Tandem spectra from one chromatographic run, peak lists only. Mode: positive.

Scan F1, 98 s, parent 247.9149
130.064:100 120.079:19 154.073:13 118.064:11 110.071:10 131.068:8 230.188:7 117.057:7 103.053:6 124.110:6 122.096:4 106.063:4 121.039:4 234.222:3 144.078:3 98.057:3 105.067:3 235.207:3 172.113:3 145.091:3 232.204:3 153.063:2

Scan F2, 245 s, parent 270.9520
129.101:100 270.952:30 257.197:16 95.084:15 252.231:15 267.953:9 130.084:9 109.100:8 147.112:8 240.171:7 101.106:7 268.203:7 130.104:6 216.135:6 258.180:6 253.235:5 222.159:5 256.186:4 107.083:4 133.100:4 105.068:3 256.937:3

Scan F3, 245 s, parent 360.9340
360.934:100 129.100:10 355.259:9 356.933:4 354.931:3 257.197:3 95.084:3 245.129:2 357.267:2 349.257:2 134.025:2 356.266:2 147.112:2 109.100:1 355.933:1 130.085:1 130.104:1 110.069:1 346.919:1 349.918:1 116.071:1 217.134:1

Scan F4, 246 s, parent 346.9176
226.143:100 198.149:61 227.148:10 199.152:7 143.116:6 157.084:6 129.100:4 110.069:4 170.155:4 228.145:4 185.077:4 217.117:4 120.078:3 244.127:3 312.192:2 171.112:2 183.148:2 191.128:2 211.145:2 244.160:2 318.169:2 156.075:2

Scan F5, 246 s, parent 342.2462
226.144:100 198.149:44 270.953:16 181.097:13 129.101:12 271.203:11 200.140:8 272.169:8 342.245:7 185.165:6 185.077:6 120.079:6 169.134:6 244.127:5 213.158:5 147.111:5 132.100:5 115.085:5 183.148:5 227.138:5 159.090:5 251.152:5

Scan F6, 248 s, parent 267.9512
129.101:100 130.086:18 95.084:12 124.111:9 234.221:9 101.106:8 105.067:8 257.197:8 252.231:7 205.132:6 110.070:5 235.205:5 98.094:5 130.104:5 222.159:5 109.098:5 147.110:5 211.144:5 139.085:4 95.048:4 115.052:4 223.145:4

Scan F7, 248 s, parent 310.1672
244.165:100 104.051:84 217.133:28 147.111:28 120.079:24 129.100:18 226.155:15 245.129:14 245.168:13 251.121:12 279.116:7 130.048:6 310.164:6 116.069:6 147.076:6 199.115:5 130.086:5 300.168:5 286.165:5 246.130:4 105.054:4 121.083:4

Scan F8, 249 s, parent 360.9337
360.934:100 129.101:20 355.258:12 356.935:7 358.265:6 357.267:6 116.068:6 245.129:4 354.934:4 257.197:4 147.111:3 275.202:3 130.085:3 355.927:3 229.154:2 110.067:2 143.118:2 97.098:2 230.154:2 319.076:2 352.262:2 349.912:2

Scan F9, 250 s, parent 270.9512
129.101:100 252.232:52 95.084:18 257.197:18 270.954:13 130.084:12 211.142:11 253.236:10 101.105:10 268.205:10 267.954:9 147.112:8 124.111:8 235.206:7 234.221:7 240.171:6 130.106:5 122.059:5 268.131:5 110.071:5 120.078:4 97.099:4

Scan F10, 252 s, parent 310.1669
104.051:100 244.165:99 217.134:22 147.111:22 120.079:16 129.101:14 226.155:14 245.129:12 245.168:12 130.085:11 251.121:9 245.149:8 106.046:6 286.166:6 310.165:6 101.105:5 199.116:5 279.115:4 300.171:4 218.136:4 201.121:4 206.101:4

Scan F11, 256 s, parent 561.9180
185.165:100 187.107:98 201.122:47 213.160:42 300.154:38 129.100:30 188.111:27 110.070:20 143.116:16 120.081:15 235.121:13 314.173:13 455.755:11 229.121:11 229.154:11 402.157:11 116.070:11 130.062:9 215.104:9 104.051:9 169.097:9 217.114:9

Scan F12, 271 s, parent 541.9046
541.905:100 129.100:7 532.900:3 361.941:2 257.198:2 409.290:1 540.339:1 466.353:1 533.393:1 130.086:1 477.862:1 533.897:1 468.853:1 427.300:1 147.112:1 427.258:1 385.291:1 209.189:1 245.130:1 367.268:1 534.402:1 428.256:1

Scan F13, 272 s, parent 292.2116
116.069:100 110.070:85 251.151:45 223.155:33 260.164:23 271.708:17 178.134:13 129.101:12 267.200:10 224.160:10 96.078:10 128.106:9 252.153:9 271.956:7 117.073:7 120.081:5 111.071:5 138.065:4 156.101:4 183.149:4 130.086:4 129.068:3

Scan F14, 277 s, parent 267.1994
129.101:100 116.105:18 130.084:11 230.191:11 205.133:10 252.231:10 257.196:9 130.064:9 258.180:8 110.069:7 222.160:7 124.110:6 234.223:5 235.206:5 240.167:5 120.080:5 146.127:5 98.095:4 111.090:4 195.151:4 95.084:4 98.081:4

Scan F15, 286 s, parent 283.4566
130.064:100 116.069:25 110.070:22 251.150:15 131.067:9 223.154:8 170.059:8 132.079:7 129.101:6 263.943:6 159.092:3 264.196:3 252.234:3 125.071:2 153.064:2 257.196:2 221.095:2 171.061:2 155.081:2 95.085:2 178.133:1 96.078:1

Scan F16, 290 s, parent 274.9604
129.101:100 274.960:45 257.197:20 130.085:12 95.084:11 270.703:9 130.104:8 147.112:7 101.106:7 109.099:6 240.170:5 254.197:5 222.159:5 258.182:5 270.954:4 216.134:4 205.133:4 258.200:3 107.084:3 97.099:3

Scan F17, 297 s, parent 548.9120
326.207:100 274.191:10 229.154:10 200.139:5 228.134:4 327.210:4 325.186:3 548.913:3 546.326:2 275.194:2 244.131:1

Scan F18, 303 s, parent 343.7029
229.154:100 214.130:49 142.096:30 112.085:14 169.108:14 197.103:14 311.182:12 156.094:12 230.157:11 120.079:11 157.108:9 186.134:8 155.081:7 183.149:6 217.133:5 215.132:5 278.156:4 127.085:4 310.199:3 198.149:3 226.144:3 216.133:3

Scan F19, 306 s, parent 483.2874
215.139:100 474.282:13 211.144:10 183.149:10 216.142:9 483.288:7 417.741:7 308.197:6 316.187:6 474.780:4 185.164:3 424.750:3 409.242:3 376.221:3 302.149:3 317.192:3 331.160:3 421.281:3 312.192:3 376.724:3 391.236:2 415.743:2

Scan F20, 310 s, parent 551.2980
326.207:100 327.210:17 200.139:12 229.154:10 437.737:9 228.134:8 360.192:5 215.138:5 325.187:4 438.239:4 328.213:2 551.299:2 438.737:2 216.143:2 213.124:1 195.111:1 217.135:1

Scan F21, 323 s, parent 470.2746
229.155:100 470.274:24 245.128:14 217.133:14 230.157:8 404.726:7 376.221:6 116.069:6 342.201:5 405.230:5 263.139:5 213.122:4 230.111:4 155.082:4 244.128:4 120.080:3 183.149:3 211.144:3 159.091:3 129.100:3 466.265:3 185.107:3

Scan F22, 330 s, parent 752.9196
215.139:100 653.361:67 654.364:25 453.243:20 638.350:14 316.188:14 340.162:12 635.351:11 216.142:9 226.120:9 540.276:7 655.362:7 636.338:7 752.925:7 625.367:6 637.339:5 537.299:5 545.292:5 522.271:4 331.162:4 620.341:4 546.300:4

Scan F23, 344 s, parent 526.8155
526.816:100 229.154:66 441.763:34 302.150:16 442.265:16 461.269:9 230.157:9 116.069:9 470.273:7 398.743:6 442.762:6 213.121:5 313.693:5 404.727:5 171.114:5 470.773:5 399.251:4 461.766:4 425.212:4 155.081:4 244.130:3 524.280:3

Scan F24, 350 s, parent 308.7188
129.101:100 124.074:97 294.243:92 276.231:73 263.081:60 144.080:59 120.079:47 250.216:40 179.143:39 232.205:36 96.079:21 222.220:20 152.106:18 124.111:18 206.083:18 126.090:17 125.078:16 258.223:16 148.110:16 134.094:15 295.245:15 100.074:15

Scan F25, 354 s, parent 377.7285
371.706:100 159.092:90 296.197:88 197.128:76 333.192:68 263.139:59 147.111:50 372.207:48 169.133:42 129.101:40 130.064:36 270.123:32 130.084:30 269.139:26 288.170:25 170.060:22 184.139:21 367.270:20 132.079:20 141.100:19 101.069:19 272.176:18

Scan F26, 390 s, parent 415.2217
159.092:100 401.224:63 392.710:58 129.101:53 130.064:48 406.709:35 401.725:30 393.211:28 170.060:27 415.222:24 384.198:19 407.210:18 272.175:15 132.079:15 216.098:15 411.288:14 160.095:13 298.156:12 315.181:10 187.086:10 397.702:10 402.226:9

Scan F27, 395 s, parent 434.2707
395.265:100 295.188:84 296.196:65 132.100:59 197.128:40 396.268:27 247.163:27 295.690:26 120.079:23 169.133:19 282.241:15 393.249:15 342.181:13 279.169:13 367.269:9 297.199:9 294.180:8 195.113:7 217.131:7 368.723:7 129.101:6 376.220:6

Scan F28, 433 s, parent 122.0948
96.078:100 109.942:77 99.947:54 122.094:51 109.088:50 98.095:45 107.071:38 95.070:29 107.943:29 118.081:27 118.039:26 106.064:22 104.060:20 111.939:20 97.083:19 103.053:17

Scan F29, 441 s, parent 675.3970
252.230:100 270.241:92 233.129:74 409.289:66 160.113:52 376.187:50 273.193:48 261.121:47 576.317:42 301.186:40 217.134:40 250.217:39 126.127:34 195.136:33 268.225:30 666.393:29 337.226:28 215.137:27 535.828:26 116.068:25 222.191:25 136.073:24

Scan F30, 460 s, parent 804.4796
804.484:100 338.208:27 705.416:16 239.140:11 451.289:10 564.372:7 310.215:7 565.379:5 452.297:5 240.142:4 339.209:4 445.298:4 168.102:3 661.388:3 267.061:3 782.502:3 760.458:3 707.419:3 446.311:3 284.064:3 172.982:3 340.213:2

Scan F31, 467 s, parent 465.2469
465.249:100 129.100:54 368.158:54 124.075:51 349.163:32 120.079:26 136.074:23 110.070:23 206.062:19 130.084:17 140.070:16 144.079:16 166.083:14 345.088:14 130.068:13 141.104:13 155.078:13 113.106:13 268.228:12 159.090:12 307.040:12 432.269:12

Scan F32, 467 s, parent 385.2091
385.210:100 129.101:17 124.073:9 122.094:6 177.784:6 95.084:5 158.097:5 144.079:5 102.088:5 109.100:5 96.078:4 130.066:4 127.081:4 211.016:4 234.123:4 143.072:4 310.152:4 227.081:3 378.260:3 209.089:3 120.080:3 350.248:3

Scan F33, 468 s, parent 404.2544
124.074:100 366.210:57 142.085:42 337.182:26 384.220:26 141.101:25 122.095:24 105.068:24 402.230:20 96.078:15 367.212:14 140.070:14 221.191:14 238.091:14 348.198:9 125.079:9 368.207:8 116.106:7 129.100:7 212.074:7 338.184:7 239.173:7

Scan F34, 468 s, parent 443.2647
129.102:100 124.074:97 144.079:67 96.078:63 441.296:47 95.085:44 126.090:40 177.105:33 137.069:31 142.086:30 269.159:30 249.206:29 156.101:28 98.094:27 119.086:25 422.024:25 130.048:25 199.172:24 239.180:24 133.081:23 244.165:23 250.210:23

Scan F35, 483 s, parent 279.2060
139.085:100 266.248:48 98.094:40 124.110:39 248.237:34 249.220:23 110.058:19 95.084:14 122.095:12 140.088:8 96.078:7 126.089:5 137.096:5 134.096:4 246.222:4 100.074:4 109.099:3 111.078:3 279.205:3 107.084:3 110.095:3 105.068:2

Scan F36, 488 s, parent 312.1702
221.189:100 95.083:26 222.193:15 282.242:9 105.068:8 253.216:8 122.095:8 250.216:6 96.079:6 137.131:5 179.143:5 169.159:4 268.107:3 95.047:3 123.079:3 107.083:3 154.122:3 97.063:3 109.063:3 109.099:2 203.179:2 309.253:2

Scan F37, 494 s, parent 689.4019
341.183:100 689.404:34 133.084:32 342.187:25 378.185:22 177.112:14 215.122:14 268.229:13 394.211:13 124.079:12 213.160:12 491.267:12 477.254:11 360.228:11 590.337:11 129.101:11 131.088:11 102.066:10 168.107:10 153.101:9 247.144:8 129.089:8

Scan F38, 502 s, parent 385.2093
125.069:100 184.133:67 212.128:58 385.209:56 144.080:33 126.072:17 98.059:10 156.137:10 158.058:9 195.174:9 96.080:9 346.201:8 108.042:8 169.061:7 158.098:6 105.067:6 127.111:6 185.136:6 122.096:5 152.032:5 173.108:5 381.246:5

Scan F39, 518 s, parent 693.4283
693.430:100 356.202:16 355.199:10 357.205:10 363.187:5 133.084:4 364.188:3 363.691:2 177.111:2 358.207:2 672.452:1 364.691:1 365.188:1 360.178:1 360.679:1 665.435:1 131.087:1 129.091:1 124.079:1 109.074:1 102.066:1 666.440:1

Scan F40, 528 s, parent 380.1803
143.073:100 380.178:83 144.079:61 95.083:54 129.100:42 195.176:37 134.097:35 311.164:30 312.169:29 231.147:27 160.079:23 120.083:21 125.094:20 377.205:19 233.166:19 372.198:19 349.159:18 238.172:18 279.723:18 235.200:17 292.213:17 125.069:17

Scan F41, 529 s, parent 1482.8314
739.416:100 740.419:53 394.211:15 741.423:14 493.280:14 640.347:9 247.143:7 711.423:7 346.210:7 494.285:6 740.487:6 641.353:6 612.356:4 712.425:4 395.216:4 742.424:3 465.286:3 541.280:3 219.148:3 592.349:3 741.495:2 376.200:2

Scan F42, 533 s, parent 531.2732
133.085:100 102.066:30 131.087:27 177.111:27 124.078:24 147.101:22 153.101:21 109.073:19 101.058:18 175.115:17 144.079:17 146.092:16 119.084:16 129.090:15 529.430:14 345.216:13 191.128:12 103.074:12 115.075:12 168.105:11 338.207:10 197.124:10

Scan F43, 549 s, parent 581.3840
133.085:100 177.111:64 102.066:55 109.073:49 131.088:41 124.079:37 147.101:28 146.093:25 235.178:25 101.059:24 341.156:22 153.101:22 250.217:20 103.074:19 175.114:18 387.187:18 235.153:15 129.093:14 226.142:13 183.107:12 374.195:12 318.166:12

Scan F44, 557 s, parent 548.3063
374.192:100 374.694:50 375.193:50 384.198:26 318.166:25 375.694:19 376.192:18 384.700:13 385.197:12 318.668:10 319.166:10 376.692:8 373.195:7 373.695:7 385.698:6 262.140:5 328.172:4 319.668:4 320.164:4 377.191:3 263.140:3 250.216:3

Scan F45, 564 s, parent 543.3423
543.343:100 369.216:21 133.083:20 374.189:16 252.230:13 236.199:12 146.092:10 374.698:9 124.078:9 103.075:8 266.210:8 109.074:8 129.101:7 147.103:6 253.233:6 95.084:6 177.112:6 237.201:6 264.233:6 116.082:6 276.195:5 131.086:5

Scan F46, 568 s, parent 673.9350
338.207:100 239.140:71 451.289:46 310.212:46 168.102:41 133.085:35 339.210:32 564.378:28 452.293:26 177.113:22 286.177:22 215.137:19 671.444:18 357.213:16 240.136:15 103.074:15 138.096:13 470.298:12 191.129:12 255.132:11 184.097:11 300.190:11

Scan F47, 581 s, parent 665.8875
665.891:100 662.883:18 310.175:12 282.241:10 663.383:10 211.108:9 649.468:9 96.079:8 282.180:8 357.145:8 663.884:8 133.084:6 369.217:6 650.469:5 239.137:5 655.398:5 283.245:4 338.208:4 654.900:4 481.311:4 355.155:4 335.165:3

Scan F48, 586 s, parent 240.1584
100.109:100 105.067:50 146.096:34 120.078:30 144.080:29 201.080:26 122.094:24 119.083:23 121.100:22 224.198:21 103.052:20 109.098:19 188.073:19 107.085:18 130.063:18 206.192:18 205.012:17 111.956:15 236.236:15 96.087:15 154.068:15 158.022:15

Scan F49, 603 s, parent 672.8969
672.897:100 168.102:18 669.890:14 140.106:9 239.139:9 338.207:9 623.362:9 670.388:6 623.865:5 369.215:5 324.193:4 310.215:4 225.121:4 464.292:3 670.890:3 133.085:3 325.192:2 213.159:2 671.390:2 451.288:2 226.128:2 544.342:2

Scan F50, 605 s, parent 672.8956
672.898:100 669.889:13 670.389:9 168.102:7 239.139:7 661.909:7 338.209:5 670.894:5 662.405:5 324.189:4 140.105:4 141.101:3 225.124:3 671.370:3 354.200:3 433.195:3 255.135:3 184.097:2 623.367:2 124.074:2 310.213:2 467.283:2

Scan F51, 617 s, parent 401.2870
401.287:100 296.293:35 297.297:11 397.293:4 250.219:4 384.323:4 313.237:3 95.083:2 234.220:2 172.984:2 240.150:2 378.907:2 235.200:2 248.172:2 298.307:2 230.189:2 388.354:2 133.083:2 141.162:2 365.147:2 239.236:2 124.112:2

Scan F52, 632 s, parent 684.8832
680.408:100 680.909:83 684.884:56 681.412:19 679.909:14 168.102:10 239.138:7 140.106:6 681.913:6 124.074:4 338.205:3 605.422:3 215.138:3 386.705:3 630.873:3 310.215:3 682.412:2 133.084:2 614.324:2 255.135:2 529.301:2 177.111:2

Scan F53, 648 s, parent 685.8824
685.884:100 168.101:75 239.138:57 140.105:34 681.413:33 387.707:23 386.706:18 215.138:17 338.207:15 388.207:13 240.142:13 680.908:12 310.211:11 388.703:11 507.778:7 681.911:7 141.108:7 683.888:6 493.284:6 458.248:6 528.303:6 124.074:6

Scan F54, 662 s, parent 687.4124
687.415:100 685.904:23 168.102:21 637.379:15 239.138:13 683.904:10 684.408:10 338.208:8 637.883:8 140.106:6 169.105:6 310.213:5 355.196:4 638.378:4 685.388:3 684.900:3 605.361:3 588.844:2 683.426:2 138.090:2 237.122:2 385.178:2

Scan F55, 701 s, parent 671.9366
671.941:100 239.138:97 366.238:87 196.133:81 338.208:77 267.170:75 168.102:68 352.222:46 310.211:38 253.154:32 338.243:29 166.087:28 451.291:26 367.238:24 664.936:24 182.118:22 479.321:22 286.175:21 665.432:20 168.138:17 268.173:16 339.211:16

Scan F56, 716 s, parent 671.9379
352.222:100 253.155:78 671.940:60 239.139:53 182.118:51 338.207:47 168.102:46 324.227:35 465.306:31 353.225:25 451.292:20 310.212:19 154.121:17 254.158:14 140.106:14 286.176:10 339.212:10 545.867:8 240.143:8 466.307:8 357.212:6 579.879:6

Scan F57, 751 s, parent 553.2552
553.256:100 119.084:55 120.088:20 263.126:8 133.063:7 264.131:7 135.079:4 134.068:4 121.089:4 419.185:3 158.964:3 532.276:3 129.053:2 420.181:2 117.069:2 112.043:2 398.200:2 265.131:2 107.083:2 171.117:2 283.264:2 136.079:2

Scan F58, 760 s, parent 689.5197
354.269:100 353.265:79 355.272:69 359.243:38 360.243:20 359.746:20 355.198:17 226.951:15 313.274:15 524.383:14 356.274:11 525.381:9 239.236:9 360.743:8 331.284:7 295.116:5 240.240:5 525.888:5 406.366:5 524.881:5 479.246:4 356.203:4

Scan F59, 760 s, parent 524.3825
359.245:100 360.243:69 359.748:56 313.273:42 239.238:38 353.266:27 327.202:25 240.131:24 107.965:22 479.252:19 522.597:19 197.973:17 331.285:16 314.272:13 123.113:13 141.111:13 461.240:13 357.740:11 358.246:11 241.126:10 441.357:10 481.246:10

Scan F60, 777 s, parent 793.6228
226.952:100 158.968:54 369.211:52 221.175:51 140.068:46 283.265:42 310.834:40 449.182:40 320.860:39 206.154:38 441.297:36 161.083:30 325.213:30 133.083:28 144.076:28 123.079:27 96.919:26 389.851:26 604.763:26 252.873:26 306.896:26 205.108:25

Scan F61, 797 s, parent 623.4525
133.085:100 623.452:66 177.113:49 502.817:32 221.137:30 505.297:29 226.952:26 503.319:25 232.129:24 620.350:23 144.075:21 621.348:20 210.116:19 155.098:19 199.127:18 505.795:16 166.090:16 300.230:15 254.141:14 117.090:14 617.423:13 274.177:13

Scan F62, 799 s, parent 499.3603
499.360:100 158.964:92 226.951:89 497.346:25 385.222:17 273.096:17 369.214:16 184.887:14 157.084:10 253.877:9 284.269:8 370.216:7 107.969:7 106.951:7 252.875:7 133.083:7 495.284:6 265.961:6 381.275:6 386.219:6 283.176:6 126.091:6

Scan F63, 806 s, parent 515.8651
159.065:100 381.298:68 133.084:27 382.302:18 160.069:13 265.252:11 157.083:11 99.043:10 226.952:10 95.084:10 158.964:9 177.110:9 232.130:8 135.114:7 102.066:6 384.232:5 117.089:5 151.097:5 97.100:5 395.730:5 221.140:4 358.328:4

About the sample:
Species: Xenorhabdus
Instrument: impact
Study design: UPLC-HRMS screen of 30 entomopathogenic bacterial strains of the genera Xenorhabdus and Photorhabdus. Culture extracts of each strain were measured alongside blanks and medium controls to compare their metabolite profiles.
Preparation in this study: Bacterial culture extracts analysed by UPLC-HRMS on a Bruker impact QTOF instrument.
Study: Xenorhabdus Photorhabdus GoetheUni
